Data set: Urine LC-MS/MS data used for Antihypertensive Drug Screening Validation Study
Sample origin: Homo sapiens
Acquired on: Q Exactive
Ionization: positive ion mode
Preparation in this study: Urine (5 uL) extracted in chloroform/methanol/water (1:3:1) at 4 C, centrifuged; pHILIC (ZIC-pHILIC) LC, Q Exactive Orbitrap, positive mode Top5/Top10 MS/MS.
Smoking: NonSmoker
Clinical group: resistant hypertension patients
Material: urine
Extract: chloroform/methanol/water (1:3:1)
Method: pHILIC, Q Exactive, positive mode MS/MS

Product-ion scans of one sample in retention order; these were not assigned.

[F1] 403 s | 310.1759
peak	mz	rel. int.
1	56.0499	5
2	83.0602	8
3	84.0445	70
4	91.0544	42
5	129.0655	12
6	130.0502	100
7	136.0755	13
8	147.0769	9
9	247.1082	5
10	248.0904	8
11	265.1162	14

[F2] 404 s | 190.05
peak	mz	rel. int.
1	66.0340	4
2	86.0597	4
3	89.0388	18
4	108.0645	13
5	116.0494	24
6	134.0610	5
7	149.0230	5
8	162.0547	100
9	190.0508	41

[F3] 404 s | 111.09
peak	mz	rel. int.
1	55.0543	4
2	69.0699	8
3	70.0649	28
4	83.0600	8
5	111.0918	100

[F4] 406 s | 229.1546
peak	mz	rel. int.
1	58.0655	7
2	60.0810	3
3	70.0651	64
4	87.9273	2
5	96.0809	6
6	142.0866	32
7	229.1544	100

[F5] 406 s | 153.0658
peak	mz	rel. int.
1	53.0389	7
2	67.0180	2
3	67.0419	2
4	80.0492	12
5	84.0444	2
6	92.0498	63
7	95.0126	5
8	96.0443	6
9	108.0444	20
10	110.0598	13
11	121.9657	12
12	123.9649	5
13	126.0551	15
14	130.0502	5
15	136.0393	2
16	144.1013	2
17	144.9818	10
18	146.9805	3
19	153.0651	100

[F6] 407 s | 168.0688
peak	mz	rel. int.
1	53.0023	4
2	58.0653	19
3	59.0494	4
4	66.9816	1
5	81.0336	1
6	86.0960	2
7	89.0596	2
8	95.0601	3
9	122.0601	1
10	123.0108	22
11	141.0211	5
12	150.0672	1
13	151.0977	1
14	168.0680	100

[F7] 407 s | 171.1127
peak	mz	rel. int.
1	55.0543	15
2	57.0578	6
3	69.0700	4
4	72.0447	50
5	83.0858	4
6	84.0444	14
7	84.0810	13
8	89.0707	20
9	100.1115	7
10	108.0816	6
11	112.0758	6
12	125.1077	100
13	130.0502	6
14	130.0854	6
15	135.8184	3
16	154.0867	4
17	171.1133	74

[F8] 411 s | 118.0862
peak	mz	rel. int.
1	58.0652	87
2	59.0732	23
3	76.0754	18
4	100.0755	19
5	118.0860	100

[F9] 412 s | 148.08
peak	mz	rel. int.
1	64.9275	100
2	69.0231	3
3	72.0810	14
4	123.9647	47
5	124.9688	33
6	133.0522	62
7	145.0841	4

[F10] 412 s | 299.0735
peak	mz	rel. int.
1	178.0779	16
2	189.0709	4
3	191.0867	8
4	202.0764	30
5	203.0858	10
6	204.0943	14
7	221.0412	100
8	222.0475	17
9	223.0585	22
10	234.0501	35
11	235.0590	38
12	237.0748	10
13	253.0678	12
14	281.0652	12
15	299.0709	4

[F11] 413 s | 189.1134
peak	mz	rel. int.
1	66.0342	50
2	107.0605	100
3	148.0870	48
4	189.1128	87

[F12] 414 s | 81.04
peak	mz	rel. int.
1	53.9978	38
2	54.0343	100

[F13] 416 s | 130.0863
peak	mz	rel. int.
1	58.0655	19
2	67.0544	8
3	69.0700	4
4	73.0283	8
5	84.0444	9
6	84.0810	53
7	88.0753	4
8	94.0649	4
9	103.0546	8
10	112.0756	100
11	130.0864	48

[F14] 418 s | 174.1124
peak	mz	rel. int.
1	57.0702	22
2	72.0446	22
3	74.0967	3
4	100.0395	57
5	100.0756	10
6	128.1072	9
7	146.0603	3
8	156.1019	100
9	174.1120	6

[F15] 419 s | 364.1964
peak	mz	rel. int.
1	53.0389	7
2	55.0548	6
3	65.0387	4
4	67.0545	10
5	69.0699	6
6	71.0129	5
7	73.0284	6
8	79.0545	17
9	81.0695	9
10	85.0287	16
11	91.0543	35
12	93.0700	58
13	95.0126	13
14	95.0856	26
15	97.0648	3
16	100.0755	12
17	105.0703	9
18	107.0856	85
19	109.1012	4
20	113.0237	5
21	131.0348	3
22	135.1168	100
23	141.0177	29
24	153.1277	72
25	159.0280	6
26	265.1450	6
27	293.1366	4
28	311.1490	4

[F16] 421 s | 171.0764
peak	mz	rel. int.
1	56.0499	11
2	84.0445	100
3	112.0758	4
4	116.0582	5
5	125.1076	16
6	130.0502	56
7	130.0868	3

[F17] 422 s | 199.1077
peak	mz	rel. int.
1	53.0027	2
2	53.0389	2
3	55.0543	3
4	56.0498	5
5	61.0284	6
6	66.0341	12
7	69.0701	15
8	70.0649	2
9	72.0804	2
10	80.0491	3
11	84.0445	10
12	94.0649	2
13	95.0601	2
14	96.0443	3
15	100.0756	11
16	107.0604	2
17	108.0678	15
18	109.0764	34
19	111.0553	6
20	111.1163	13
21	112.0757	16
22	118.0653	3
23	120.0677	2
24	121.0760	47
25	122.0843	5
26	125.0705	18
27	129.1016	2
28	133.0757	24
29	134.0831	2
30	135.0916	43
31	137.0715	6
32	145.0758	10
33	151.0871	3
34	163.0872	46
35	181.0963	34
36	199.1074	100

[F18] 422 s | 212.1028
peak	mz	rel. int.
1	56.0498	5
2	58.0655	18
3	59.0494	4
4	68.0496	7
5	70.0649	27
6	72.0810	16
7	81.0447	5
8	83.0607	21
9	88.0761	4
10	90.0912	12
11	95.0609	5
12	96.0684	9
13	97.0763	7
14	109.0762	21
15	121.0760	5
16	123.0105	14
17	124.0866	100
18	138.1029	12
19	166.0971	58
20	168.0694	6
21	170.0922	19
22	194.0937	6

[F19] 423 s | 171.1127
peak	mz	rel. int.
1	55.0543	4
2	56.0500	7
3	57.0575	10
4	58.0655	4
5	72.0446	10
6	84.0446	43
7	84.0811	14
8	88.0393	4
9	89.0707	5
10	95.0126	5
11	96.0160	15
12	108.0805	6
13	112.0758	14
14	125.1078	100
15	126.0916	6
16	130.0502	22
17	130.0867	12
18	171.1135	79

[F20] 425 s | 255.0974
peak	mz	rel. int.
1	53.0390	9
2	56.0498	4
3	81.0336	49
4	83.0607	4
5	84.0444	100
6	84.0809	12
7	109.0287	34
8	126.0554	11
9	129.0654	5
10	130.0500	70
11	150.0917	10

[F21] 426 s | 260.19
peak	mz	rel. int.
1	60.0809	3
2	71.0855	4
3	85.0286	100
4	201.1132	20
5	260.1867	42

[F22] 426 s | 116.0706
peak	mz	rel. int.
1	55.0180	41
2	55.0544	15
3	57.0337	10
4	70.0651	47
5	71.0494	14
6	72.0806	27
7	73.0839	3
8	80.0498	2
9	98.0602	51
10	99.0437	2
11	99.9038	2
12	116.0710	100

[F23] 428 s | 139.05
peak	mz	rel. int.
1	66.0342	8
2	70.0649	4
3	93.0446	39
4	97.0757	5
5	111.0920	3
6	121.0395	100
7	139.0502	6

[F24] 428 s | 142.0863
peak	mz	rel. int.
1	55.0547	17
2	56.0498	4
3	58.0651	4
4	68.0496	38
5	69.0335	3
6	69.0700	28
7	72.0810	44
8	81.0336	3
9	82.0653	4
10	86.0604	4
11	96.0809	82
12	98.0601	7
13	100.0754	14
14	101.0791	15
15	119.0843	3
16	124.0762	7
17	138.0709	3
18	142.0866	100

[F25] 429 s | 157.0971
peak	mz	rel. int.
1	55.0183	18
2	55.0547	7
3	57.0337	5
4	70.0655	19
5	71.0492	4
6	98.0600	24
7	111.0553	6
8	111.0920	10
9	113.1069	13
10	116.0709	100
11	157.0982	7

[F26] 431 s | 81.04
peak	mz	rel. int.
1	53.9978	27
2	54.0343	100

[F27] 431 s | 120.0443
peak	mz	rel. int.
1	65.0387	65
2	92.0496	100
3	120.0439	69

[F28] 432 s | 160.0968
peak	mz	rel. int.
1	55.0547	4
2	56.0498	6
3	57.0337	3
4	59.0494	4
5	69.0335	22
6	70.0650	24
7	72.0810	4
8	86.0603	36
9	96.0809	13
10	98.0600	72
11	100.0754	66
12	101.0598	4
13	112.0758	6
14	114.0911	3
15	124.0759	16
16	142.0863	100
17	160.0965	39

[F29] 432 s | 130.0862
peak	mz	rel. int.
1	53.0027	3
2	56.0498	4
3	57.0700	9
4	58.0655	22
5	67.0544	7
6	74.0964	5
7	84.0444	18
8	84.0809	52
9	87.0303	4
10	88.0393	6
11	88.8789	4
12	94.0658	5
13	95.0495	5
14	101.9112	4
15	112.0757	100
16	130.0867	56

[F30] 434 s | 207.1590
peak	mz	rel. int.
1	55.0547	5
2	57.0700	22
3	64.9656	3
4	66.0340	5
5	70.0455	3
6	81.0329	4
7	83.0600	18
8	89.0595	100
9	101.0964	7
10	107.0699	5
11	124.0867	17
12	133.0859	16
13	151.0977	6
14	165.1127	27

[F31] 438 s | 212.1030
peak	mz	rel. int.
1	56.0497	7
2	58.0655	15
3	68.0496	4
4	70.0655	5
5	72.0810	9
6	81.0447	5
7	83.0606	21
8	90.0910	9
9	95.0600	4
10	96.0681	9
11	97.0764	6
12	109.0762	23
13	123.0105	13
14	124.0865	100
15	125.0702	7
16	166.0970	23
17	170.0922	21
18	194.0937	6
19	195.0765	4

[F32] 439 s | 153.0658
peak	mz	rel. int.
1	53.0389	3
2	65.0387	1
3	67.0419	3
4	78.0338	3
5	80.0494	5
6	82.0652	1
7	84.0444	1
8	92.0488	4
9	96.0157	1
10	96.0443	6
11	108.0442	4
12	110.0599	17
13	122.0229	1
14	125.0705	1
15	126.0554	19
16	135.0558	1
17	136.0393	3
18	147.9263	1
19	153.0650	100

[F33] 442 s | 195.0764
peak	mz	rel. int.
1	65.0388	18
2	92.0497	33
3	120.0440	100
4	169.0602	4

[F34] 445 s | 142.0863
peak	mz	rel. int.
1	55.0543	3
2	56.0497	5
3	68.0498	77
4	70.0649	2
5	81.0336	6
6	82.0652	5
7	96.0810	73
8	100.0754	3
9	114.0553	3
10	142.0865	100

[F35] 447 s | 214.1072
peak	mz	rel. int.
1	58.0655	45
2	65.0381	9
3	68.0491	10
4	69.0334	14
5	70.0649	12
6	72.0804	18
7	81.0336	53
8	82.0652	14
9	84.0444	9
10	85.0285	11
11	88.0761	9
12	98.0603	100
13	106.0650	15
14	108.0804	47
15	110.0597	20
16	120.9422	9
17	124.0866	57
18	125.0068	16
19	142.1009	9
20	150.0912	80
21	166.0872	53
22	178.0855	84
23	196.0959	94
24	198.1832	11
25	214.1110	14

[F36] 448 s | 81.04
peak	mz	rel. int.
1	53.9977	35
2	54.0343	100

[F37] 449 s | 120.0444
peak	mz	rel. int.
1	65.0387	60
2	92.0496	100
3	120.0438	64

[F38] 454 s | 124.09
peak	mz	rel. int.
1	79.0938	4
2	80.0498	10
3	83.0599	22
4	96.0441	59
5	124.0867	100

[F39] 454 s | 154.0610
peak	mz	rel. int.
1	68.0130	43
2	69.0451	7
3	95.0241	67
4	112.0510	100
5	126.0554	4
6	136.0513	31
7	154.0613	84

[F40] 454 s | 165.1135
peak	mz	rel. int.
1	59.0494	5
2	66.0341	30
3	83.0492	8
4	83.0607	8
5	95.0601	5
6	107.0602	100
7	124.0866	50
8	125.0056	3
9	148.0868	63
10	165.1131	34
